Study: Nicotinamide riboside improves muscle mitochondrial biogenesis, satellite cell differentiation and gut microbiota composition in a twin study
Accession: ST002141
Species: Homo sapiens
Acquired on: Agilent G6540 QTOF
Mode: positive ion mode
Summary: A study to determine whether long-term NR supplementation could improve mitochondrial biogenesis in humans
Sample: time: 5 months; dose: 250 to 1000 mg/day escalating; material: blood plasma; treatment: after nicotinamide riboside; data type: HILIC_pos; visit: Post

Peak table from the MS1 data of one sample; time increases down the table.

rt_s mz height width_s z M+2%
84 242.224 6.0e2 6 - -
84 1053.686 5.7e2 3 - -
85 330.226 2.3e3 5 1 -
85 682.327 1.4e3 4 - -
85 217.014 1.1e3 5 - -
85 988.647 9.3e2 2 - -
85 271.165 8.9e2 4 - -
85 1563.033 8.8e2 3 1 -
85 1108.632 8.3e2 2 - -
85 530.320 5.5e2 3 - -
86 1558.997 1.4e3 2 1 -
86 1054.629 7.4e2 4 1 -
86 1302.903 5.8e2 5 1 -
86 1540.034 5.0e2 2 - -
86 337.273 4.8e2 5 - -
86 300.199 3.8e2 8 - -
86 1536.006 2.2e3 2 1 38
86 1027.684 1.8e3 2 1 -
86 296.149 6.7e2 2 - -
86 671.324 5.9e2 2 - -
86 1053.624 5.6e2 4 - -
86 1068.589 4.7e2 5 - -
86 1278.905 4.4e2 5 1 65
87 528.299 2.1e3 4 1 -
87 1031.133 1.7e3 2 - -
87 1031.634 8.4e2 4 - -
87 1532.977 7.1e2 4 1 -
87 257.112 6.7e2 5 - -
87 534.794 6.0e2 4 - -
87 1069.583 5.3e2 4 - -
87 582.421 4.1e2 4 - -
87 166.063 2.2e3 5 - -
87 313.272 1.6e3 4 - -
87 185.076 1.2e3 6 - -
87 996.687 1.1e3 3 - -
87 523.299 9.6e2 4 - -
87 1266.293 7.4e2 2 - -
87 1253.894 6.4e2 4 1 -
87 670.325 6.4e2 4 - -
87 283.238 4.6e2 6 - -
87 1301.901 4.4e2 7 - -
87 782.463 4.3e2 4 2 -
88 554.393 2.2e3 4 - -
88 1044.585 1.4e3 5 1 -
88 318.228 1.0e3 5 - -
88 104.107 9.8e2 7 - -
88 1020.131 6.9e2 2 - -
89 595.256 1.4e3 6 - -
89 1029.628 1.3e3 4 2 -
89 1508.980 1.2e3 4 - -
89 770.467 9.1e2 3 2 -
89 497.062 8.6e2 3 - -
89 1277.897 7.0e2 5 - -
89 243.287 6.9e2 10 - -
89 237.235 5.4e2 6 - -
89 1032.131 4.4e2 4 - -
89 788.610 4.2e2 8 - -
89 645.497 4.1e2 22 - -
89 454.378 3.8e2 7 - -
89 1011.639 1.4e3 4 1 -
89 497.109 1.3e3 4 1 -
89 384.772 1.1e3 5 2 -
89 506.323 8.4e2 5 - -
89 1035.641 5.0e2 4 - -
89 193.142 4.9e2 12 - -
89 459.249 4.4e2 2 - -
89 644.487 4.0e2 7 - -
89 1275.884 3.9e2 3 - -
90 464.338 2.0e3 4 - -
90 476.315 6.8e2 4 - -
90 143.154 6.3e2 6 - -
90 378.325 5.9e2 6 - -
90 702.550 5.3e2 7 - -
90 688.521 5.0e2 22 - -
90 999.659 3.9e2 5 - -
90 208.134 1.1e3 5 - -
90 506.358 1.0e3 4 - -
90 640.319 9.7e2 4 - -
90 532.282 7.3e2 5 - -
90 540.306 5.9e2 9 - -
90 237.231 5.7e2 12 - -
91 492.309 1.3e3 5 - -
91 226.179 1.0e3 32 - -
91 244.193 9.2e2 4 - -
91 480.308 9.2e2 4 - -
91 574.318 8.7e2 5 - -
91 504.307 8.1e2 4 - -
91 923.013 6.2e2 31 - -
91 312.155 6.1e2 9 - -
91 351.328 6.0e2 9 - -
91 1126.512 5.1e2 4 - -
91 631.176 4.8e2 2 - -
91 119.089 3.8e2 7 - -
92 319.165 2.4e3 3 - -
92 711.101 8.9e2 4 - -
92 285.299 7.3e2 7 - -
92 709.102 5.5e2 4 - -
92 399.163 5.0e2 3 - -
92 157.134 4.7e2 8 - -
92 391.282 4.4e2 7 - -
92 159.028 1.6e3 2 - -
92 181.084 9.1e2 5 - -
92 732.546 5.1e2 18 - -
92 659.513 4.9e2 8 - -
92 713.103 4.6e2 4 - -
93 384.347 1.4e3 7 1 -
93 72.081 1.3e3 2 - -
93 813.008 5.6e2 4 - -
93 466.329 5.4e2 4 - -
93 815.006 5.0e2 3 - -
93 262.253 4.9e2 6 - -
93 213.197 4.4e2 6 - -
93 365.342 4.6e2 5 - -
93 290.282 4.1e2 4 - -
93 528.416 3.8e2 6 - -
94 143.073 2.2e3 4 - -
94 269.127 1.4e3 2 - -
94 117.058 8.6e2 2 - -
94 142.065 8.2e2 4 - -
94 506.263 8.0e2 5 - -
94 935.610 7.1e2 2 - -
94 305.196 6.8e2 2 - -
94 515.411 6.6e2 10 - -
94 364.309 5.2e2 4 - -
94 302.193 4.9e2 5 - -
94 243.207 4.8e2 6 - -
94 316.321 4.4e2 10 - -
94 985.619 4.0e2 2 - -
94 170.129 3.9e2 5 - -
94 283.175 3.8e2 4 - -
95 170.060 1.4e3 3 - -
95 742.477 7.2e2 2 - -
95 565.567 5.6e2 39 - -
95 285.100 3.9e2 2 - -
95 464.283 1.0e3 4 - -
95 195.147 6.0e2 9 - -
95 256.177 3.9e2 6 - -
96 585.477 5.4e2 17 - -
96 301.118 4.1e2 5 - -
97 466.292 7.2e2 6 - -
98 279.131 1.4e3 3 - -
98 540.365 9.4e2 4 - -
98 301.188 7.6e2 5 - -
98 480.311 7.3e2 4 - -
98 678.326 6.9e2 3 - -
98 702.538 6.0e2 41 - -
98 274.164 4.9e2 3 - -
98 290.160 4.6e2 5 - -
98 365.347 4.0e2 8 - -
98 151.144 2.4e3 2 - -
98 336.313 9.7e2 15 - -
98 312.157 8.4e2 6 - -
98 484.407 4.9e2 13 - -
98 186.123 4.0e2 5 - -
99 276.196 1.2e3 49 - -
100 292.157 8.6e2 5 - -
100 363.311 7.9e2 5 - -
100 557.445 5.7e2 59 - -
100 243.209 4.2e2 4 - -
100 483.409 1.5e3 103 - -
100 143.155 4.7e2 4 - -
100 386.127 4.2e2 10 - -
100 251.186 3.8e2 4 - -
101 114.090 9.0e2 10 - -
101 199.128 8.6e2 9 - -
101 498.401 3.8e2 7 - -
101 466.329 1.2e3 4 - -
101 513.417 7.5e2 13 - -
102 777.693 8.2e2 4 - -
102 541.452 6.1e2 6 - -
102 532.439 5.3e2 21 - -
103 392.253 1.3e3 4 - -
103 173.081 7.6e2 4 - -
103 385.352 6.0e2 14 - -
103 289.188 5.6e2 4 - -
103 62.929 5.1e2 14 - -
103 171.149 4.9e2 5 - -
103 675.674 4.1e2 6 - -
103 542.426 3.8e2 9 - -
103 464.314 1.0e3 4 - -
103 346.224 5.9e2 5 - -
103 340.350 4.7e2 9 - -
103 564.249 4.6e2 3 - -
104 548.275 1.8e3 4 1 -
104 336.315 9.2e2 4 - -
104 130.098 8.0e2 5 - -
104 154.073 7.4e2 5 - -
104 203.063 6.9e2 16 - -
104 301.120 5.3e2 7 - -
104 136.050 5.1e2 18 - -
104 206.190 4.9e2 9 - -
104 208.135 3.9e2 7 - -
104 243.184 1.9e3 4 - -
104 244.191 1.5e3 9 - -
104 210.159 5.9e2 5 - -
104 485.357 5.4e2 4 - -
104 344.229 5.1e2 9 - -
104 372.276 4.3e2 6 - -
105 524.274 1.1e3 5 1 -
105 122.054 1.0e3 15 - -
